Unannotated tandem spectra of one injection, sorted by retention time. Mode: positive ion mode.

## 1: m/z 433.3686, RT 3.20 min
{433.367, 100} / {416.270, 3} / {416.216, 4} / {415.359, 6} / {415.326, 1} / {387.362, 2} / {373.317, 1} / {373.291, 9} / {367.282, 5} / {321.283, 1} / {299.259, 5} / {179.067, 1} / {167.099, 1} / {166.094, 3} / {165.090, 1} / {149.020, 1} / {120.092, 1} / {119.087, 1} / {83.087, 1} / {67.060, 1}

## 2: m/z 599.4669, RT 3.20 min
{599.468, 100} / {597.548, 1} / {582.387, 2} / {581.458, 1} / {323.230, 1} / {221.181, 5} / {220.177, 13} / {219.174, 11}

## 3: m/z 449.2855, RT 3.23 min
{449.288, 35} / {431.388, 8} / {431.354, 11} / {407.262, 8} / {389.265, 32} / {367.284, 100} / {366.104, 4} / {315.229, 9} / {137.018, 4} / {104.994, 10}

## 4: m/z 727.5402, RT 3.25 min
{727.544, 8} / {667.520, 100} / {443.270, 16} / {383.248, 6} / {327.222, 7} / {309.212, 12}

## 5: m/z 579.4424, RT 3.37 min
{579.440, 100} / {561.487, 17} / {543.474, 3} / {525.470, 1} / {419.392, 1} / {419.354, 1} / {302.222, 1} / {301.142, 23} / {300.207, 1} / {279.232, 1} / {253.253, 1} / {184.073, 1} / {171.102, 1}

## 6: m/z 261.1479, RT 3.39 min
{218.994, 6} / {178.047, 4} / {177.047, 7} / {177.006, 10} / {160.035, 24} / {159.043, 8} / {159.034, 16} / {158.997, 35} / {158.011, 4} / {141.003, 22} / {140.002, 14} / {99.979, 36} / {98.975, 100} / {67.056, 3} / {56.968, 7} / {54.987, 3}

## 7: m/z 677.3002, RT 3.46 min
{675.307, 12} / {675.072, 12} / {617.450, 18} / {617.369, 38} / {617.180, 100} / {616.185, 9} / {505.352, 21}

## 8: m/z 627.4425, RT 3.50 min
{627.440, 100} / {567.350, 4} / {439.206, 1} / {237.113, 2} / {97.079, 2} / {59.062, 4}

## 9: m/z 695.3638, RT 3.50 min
{695.361, 100} / {637.413, 1} / {637.347, 5} / {635.454, 2} / {580.543, 7} / {59.064, 11}

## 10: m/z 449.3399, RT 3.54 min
{449.337, 100} / {431.373, 4} / {417.318, 6} / {225.059, 2} / {161.133, 1} / {59.063, 42}

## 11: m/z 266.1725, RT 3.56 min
{266.173, 100} / {207.114, 4} / {206.091, 6} / {150.027, 51} / {149.022, 60} / {122.037, 4} / {121.028, 3}

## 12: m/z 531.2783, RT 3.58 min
{531.275, 100} / {411.181, 7} / {397.200, 8} / {307.120, 6} / {263.127, 3} / {243.101, 5} / {235.146, 3} / {133.065, 17} / {119.085, 58}

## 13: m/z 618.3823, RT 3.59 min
{618.382, 100} / {601.376, 1} / {600.517, 1} / {562.266, 1} / {531.286, 2} / {506.194, 4} / {441.323, 3} / {400.157, 1} / {337.232, 1} / {88.112, 32}

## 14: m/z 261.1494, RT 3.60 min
{219.114, 10} / {201.064, 41} / {200.972, 14} / {200.066, 14} / {200.023, 9} / {178.049, 17} / {160.038, 33} / {159.051, 12} / {159.039, 8} / {159.031, 6} / {141.018, 4} / {141.006, 15} / {140.996, 19} / {140.001, 54} / {99.980, 29} / {98.975, 100}

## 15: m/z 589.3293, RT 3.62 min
{589.330, 100} / {457.163, 1} / {397.199, 1} / {185.083, 2} / {119.085, 1} / {59.062, 24}

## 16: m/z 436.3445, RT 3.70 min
{436.348, 100} / {419.373, 50} / {400.323, 6} / {391.285, 52} / {363.186, 4} / {279.156, 10} / {261.151, 5} / {167.035, 13} / {149.023, 64} / {89.063, 4}

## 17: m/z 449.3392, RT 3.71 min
{431.388, 37} / {417.338, 11} / {277.214, 3} / {59.062, 100}

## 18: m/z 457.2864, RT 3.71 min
{457.285, 100} / {415.307, 3} / {415.274, 3} / {401.225, 18} / {397.292, 15} / {397.264, 15} / {359.249, 6} / {345.160, 6} / {341.237, 35} / {337.242, 7} / {323.226, 74} / {285.168, 3} / {173.042, 3}

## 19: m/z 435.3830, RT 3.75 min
{435.381, 100} / {417.362, 3} / {417.331, 2} / {403.310, 1} / {361.312, 1} / {184.070, 2}

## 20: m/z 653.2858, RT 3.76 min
{653.284, 100} / {636.338, 9} / {597.220, 32} / {580.266, 3} / {541.159, 17} / {485.091, 3} / {413.265, 2} / {409.064, 4} / {385.161, 2} / {353.000, 2} / {329.098, 3}

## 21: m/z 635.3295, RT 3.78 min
{635.331, 100} / {605.319, 1} / {579.267, 20} / {523.205, 17} / {467.141, 12} / {417.162, 1} / {411.073, 2} / {361.096, 6} / {335.181, 2} / {305.037, 1} / {279.115, 3} / {271.211, 2} / {241.195, 2} / {223.051, 3} / {219.173, 6} / {215.150, 1} / {205.040, 1} / {163.112, 4}

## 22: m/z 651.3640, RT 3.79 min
{651.360, 100} / {635.325, 1} / {634.317, 2} / {595.300, 12} / {592.435, 1} / {591.360, 3} / {539.234, 3} / {523.297, 1} / {353.188, 10} / {297.125, 2} / {261.110, 1} / {165.032, 2}

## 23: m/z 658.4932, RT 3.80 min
{658.493, 100} / {598.424, 6} / {459.304, 1} / {459.261, 5} / {177.091, 32} / {133.085, 2} / {88.119, 1}

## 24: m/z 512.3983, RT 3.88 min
{512.399, 100} / {495.401, 3} / {495.381, 3} / {495.365, 7} / {494.383, 6} / {477.395, 4} / {477.348, 7} / {467.374, 3} / {463.381, 2} / {459.416, 3} / {453.374, 2} / {452.315, 4} / {449.362, 7} / {445.377, 3} / {421.371, 11} / {379.358, 10} / {351.128, 3} / {327.197, 8} / {327.180, 9} / {177.111, 2} / {177.090, 68} / {133.063, 10} / {88.113, 5}

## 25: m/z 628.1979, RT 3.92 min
{628.195, 46} / {611.170, 5} / {593.159, 6} / {445.120, 26} / {429.088, 14} / {371.101, 100} / {359.028, 4} / {355.070, 85} / {341.018, 13} / {299.063, 5} / {297.081, 7} / {285.010, 6} / {281.052, 14} / {266.999, 15} / {241.073, 4} / {223.062, 24} / {207.031, 4}

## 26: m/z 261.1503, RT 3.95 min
{226.080, 24} / {201.062, 22} / {178.048, 28} / {177.041, 7} / {160.035, 30} / {159.033, 16} / {159.012, 20} / {141.004, 42} / {140.961, 9} / {140.011, 6} / {139.999, 24} / {99.978, 41} / {98.981, 16} / {98.975, 100} / {91.052, 5} / {56.967, 31}

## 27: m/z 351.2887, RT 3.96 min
{351.287, 100} / {193.197, 8} / {125.101, 7}

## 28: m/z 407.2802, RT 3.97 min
{407.277, 100} / {389.388, 1} / {389.346, 3} / {389.322, 2} / {375.322, 1} / {363.285, 8} / {347.290, 2} / {347.026, 1} / {286.972, 3} / {155.013, 3} / {149.131, 1} / {121.106, 1} / {119.083, 1}

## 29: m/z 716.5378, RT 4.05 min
{716.533, 100} / {714.139, 1} / {700.445, 1} / {503.291, 3} / {503.281, 2} / {498.240, 1} / {482.257, 1} / {391.291, 1} / {221.117, 1} / {184.072, 1} / {177.091, 20} / {133.063, 2} / {89.060, 1}

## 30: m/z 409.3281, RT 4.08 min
{409.330, 100} / {392.290, 14} / {391.364, 9} / {373.382, 2} / {349.308, 3} / {280.163, 3} / {279.273, 3} / {196.127, 5} / {168.036, 2} / {167.034, 4} / {150.027, 8} / {149.022, 64} / {121.027, 5}

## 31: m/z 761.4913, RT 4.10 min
{761.486, 94} / {744.459, 10} / {743.548, 3} / {219.174, 100} / {179.106, 4}

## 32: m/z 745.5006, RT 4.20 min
{745.493, 83} / {728.466, 12} / {219.174, 100} / {163.111, 4}

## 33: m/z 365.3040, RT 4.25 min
{365.304, 100} / {203.053, 9} / {185.044, 10} / {151.143, 1} / {88.113, 1} / {69.072, 1}

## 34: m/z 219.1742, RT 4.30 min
{219.174, 100} / {203.143, 29} / {188.118, 2} / {187.110, 2} / {177.043, 7} / {175.146, 2} / {173.096, 2} / {161.134, 2} / {161.095, 2} / {159.032, 18} / {158.996, 3} / {147.115, 2} / {145.100, 3} / {133.100, 4} / {131.085, 2} / {129.070, 2} / {128.063, 2} / {121.100, 3} / {119.085, 4} / {116.987, 3} / {105.071, 2} / {98.976, 53} / {54.988, 2}

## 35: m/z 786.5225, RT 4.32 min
{786.524, 100} / {784.090, 1} / {768.559, 31} / {750.387, 1} / {662.500, 1} / {645.490, 3} / {617.311, 2} / {327.202, 1} / {207.998, 1} / {184.073, 32} / {124.999, 1} / {59.062, 6}

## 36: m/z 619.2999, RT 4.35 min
{619.298, 100} / {617.291, 1} / {601.461, 1} / {589.287, 10} / {587.470, 1} / {563.231, 2} / {545.412, 1} / {533.228, 1} / {417.218, 1} / {407.123, 1} / {361.162, 2} / {339.252, 1} / {321.243, 1} / {305.098, 1} / {117.009, 2}

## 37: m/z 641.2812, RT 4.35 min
{641.280, 100} / {605.453, 2} / {581.342, 4} / {414.295, 1} / {301.146, 1} / {220.178, 1} / {59.061, 1}

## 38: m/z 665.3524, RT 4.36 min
{665.350, 100} / {647.515, 2} / {609.402, 1} / {605.430, 3} / {605.282, 2} / {441.189, 1} / {429.193, 5} / {411.175, 5} / {307.119, 5} / {291.123, 1} / {279.124, 8} / {237.164, 17} / {235.149, 2} / {209.132, 1} / {145.103, 2} / {133.075, 2} / {133.064, 13} / {131.087, 1} / {119.086, 20} / {89.117, 2} / {59.062, 1}

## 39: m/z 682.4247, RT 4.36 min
{682.425, 100} / {641.279, 60} / {637.318, 2} / {622.424, 8} / {566.250, 2} / {88.112, 15}

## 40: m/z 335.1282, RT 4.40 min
{335.125, 100} / {274.892, 4} / {214.955, 2} / {149.024, 4} / {93.069, 1}

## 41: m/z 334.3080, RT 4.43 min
{334.308, 100} / {317.194, 5} / {299.186, 2}

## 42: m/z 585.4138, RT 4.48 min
{585.412, 100} / {567.480, 2} / {305.265, 1} / {197.131, 1} / {178.092, 2} / {177.091, 5}

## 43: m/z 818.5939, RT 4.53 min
{818.593, 100} / {800.586, 8} / {762.434, 1} / {759.461, 31} / {747.454, 1} / {718.503, 3} / {678.470, 1} / {635.467, 19} / {184.073, 17}

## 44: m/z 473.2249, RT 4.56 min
{473.224, 40} / {417.162, 100} / {361.098, 10} / {305.036, 5} / {229.002, 5} / {210.992, 4} / {165.030, 5} / {147.116, 5} / {147.020, 12}

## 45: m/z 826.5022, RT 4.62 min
{826.502, 100} / {808.582, 42} / {608.333, 2} / {390.166, 1} / {186.078, 2} / {185.075, 2} / {184.073, 12}

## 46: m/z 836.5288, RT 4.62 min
{836.528, 100} / {818.583, 3} / {777.454, 20} / {776.508, 1} / {776.441, 1} / {653.472, 6} / {618.305, 1} / {400.140, 1} / {184.071, 1}

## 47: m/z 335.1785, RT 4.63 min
{335.177, 100} / {279.114, 41} / {271.206, 63} / {243.172, 50} / {227.091, 16} / {223.054, 12} / {215.142, 19} / {214.953, 4} / {213.165, 29} / {149.024, 10} / {57.071, 6}

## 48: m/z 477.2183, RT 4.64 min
{435.171, 4} / {417.160, 100} / {361.097, 42} / {335.178, 58} / {305.034, 18} / {279.115, 29} / {271.206, 23} / {243.173, 6} / {223.051, 14} / {215.143, 12} / {213.163, 4} / {159.079, 3}

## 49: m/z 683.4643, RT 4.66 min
{643.294, 4} / {623.318, 100} / {622.315, 17} / {621.313, 4} / {567.254, 16} / {566.253, 6} / {511.192, 16} / {510.189, 10}

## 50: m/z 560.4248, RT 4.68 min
{560.425, 100} / {542.452, 15} / {383.326, 9} / {341.269, 5} / {88.112, 40}

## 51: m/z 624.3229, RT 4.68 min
{624.323, 100} / {568.260, 11} / {567.257, 4} / {512.196, 16} / {511.193, 11} / {510.192, 2} / {456.133, 4} / {455.130, 4} / {454.128, 2} / {436.164, 2} / {435.161, 2} / {434.158, 1} / {399.066, 1} / {378.095, 1} / {338.188, 1} / {337.184, 2} / {336.182, 2} / {282.124, 1} / {281.122, 2} / {280.119, 2} / {279.116, 1} / {273.213, 1} / {272.210, 2} / {271.206, 1} / {225.057, 2} / {224.056, 2} / {223.051, 2} / {215.143, 1}

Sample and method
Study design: Pregnant sheep were exposed to three doses of bisphenol A (BPA) during gestation, and plasma lipid profiles were compared with untreated controls. The aim is to test whether gestational BPA exposure alters circulating free fatty acids and causes dyslipidemia.
Run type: pooled QC
Study: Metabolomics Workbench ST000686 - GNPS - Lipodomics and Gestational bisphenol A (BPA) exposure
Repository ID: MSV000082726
